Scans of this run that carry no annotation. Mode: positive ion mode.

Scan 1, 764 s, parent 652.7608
HIGH [above 20% of base peak]:
264.3242 / 265.3260
MID [5-20%]:
175.1178 / 180.2160 / 253.3200 / 282.3368 / 283.3463 / 510.6782 / 591.6112 / 616.7350 / 617.7428 / 631.7445 / 632.7685 / 650.7203

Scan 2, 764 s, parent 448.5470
HIGH [above 20% of base peak]:
448.5492
MID [5-20%]:
125.1215 / 146.0891 / 166.1286 / 250.3071 / 252.2988 / 289.0807 / 301.2217 / 322.1938 / 383.2957 / 402.4209 / 403.2708 / 446.3576 / 446.4047

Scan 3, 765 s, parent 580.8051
HIGH [above 20% of base peak]:
192.0125 / 242.2635 / 268.3327 / 375.7751 / 482.6642 / 484.2382 / 492.6934 / 493.6956 / 510.7108 / 520.7290 / 521.7335 / 522.7405 / 578.8109 / 580.8102

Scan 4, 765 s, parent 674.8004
HIGH [above 20% of base peak]:
125.1285 / 674.7969
MID [5-20%]:
111.1496 / 137.1716 / 179.1685 / 194.1617 / 199.1521 / 494.7246 / 496.6805 / 509.7383 / 551.7527 / 669.8868 / 671.8163 / 672.8433

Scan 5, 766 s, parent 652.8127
HIGH [above 20% of base peak]:
109.1009 / 155.1510 / 263.9303 / 285.2376 / 300.3715 / 492.6948 / 496.6841 / 520.7266 / 534.7382 / 604.7942 / 616.7899 / 617.7901 / 631.8058 / 635.7965

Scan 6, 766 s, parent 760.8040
HIGH [above 20% of base peak]:
184.1255
MID [5-20%]:
133.1248 / 147.0240 / 175.2044 / 480.6845 / 481.6889 / 482.6708 / 483.6733 / 494.7051 / 495.7353 / 510.7038 / 617.6804 / 758.9722 / 759.0513

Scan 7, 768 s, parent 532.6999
HIGH [above 20% of base peak]:
529.6964 / 530.6863 / 532.7027
MID [5-20%]:
122.1074 / 123.1180 / 135.1538 / 150.1848 / 151.1584 / 166.2131 / 172.8655 / 233.1550 / 280.3408 / 516.7320 / 523.6178

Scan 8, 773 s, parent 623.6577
HIGH [above 20% of base peak]:
264.2852
MID [5-20%]:
252.2854 / 254.3014 / 265.2886 / 282.2964 / 282.3353 / 283.2995 / 284.3140 / 520.6193 / 521.6170
LOW [below 5%]:
253.2843 / 286.3241 / 604.6349 / 605.6412

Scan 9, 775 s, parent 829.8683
HIGH [above 20% of base peak]:
184.1089 / 264.3254 / 282.3364 / 494.6670 / 495.6844 / 522.7092 / 618.7495 / 630.7535 / 631.7497 / 649.7671
MID [5-20%]:
166.1279 / 619.7583 / 771.7565 / 810.8615

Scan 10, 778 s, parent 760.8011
HIGH [above 20% of base peak]:
184.1256
MID [5-20%]:
185.1332 / 482.6597 / 483.6674 / 494.7068 / 522.7484 / 759.0959 / 760.8055
LOW [below 5%]:
109.1088 / 179.8259 / 208.1674 / 480.6757 / 634.9610 / 698.6997

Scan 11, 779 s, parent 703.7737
HIGH [above 20% of base peak]:
184.1260
MID [5-20%]:
117.0222 / 124.1294 / 125.1503 / 185.1294 / 291.3125 / 339.3824 / 363.4138 / 376.3021 / 421.4574 / 494.7038 / 644.7949 / 700.7787 / 700.9515

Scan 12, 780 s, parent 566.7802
HIGH [above 20% of base peak]:
111.1213 / 171.1840 / 173.1640 / 227.0129 / 478.6644 / 506.7051 / 506.7591 / 510.7019 / 511.6987 / 520.7311 / 521.7247 / 563.6701 / 564.7674 / 566.7807

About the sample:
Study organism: Pseudomonas aeruginosa group
Mass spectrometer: maXis
This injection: material: sputum culture in artificial CF medium; setting: pH 5.5
Title: WinCF pH Experiments
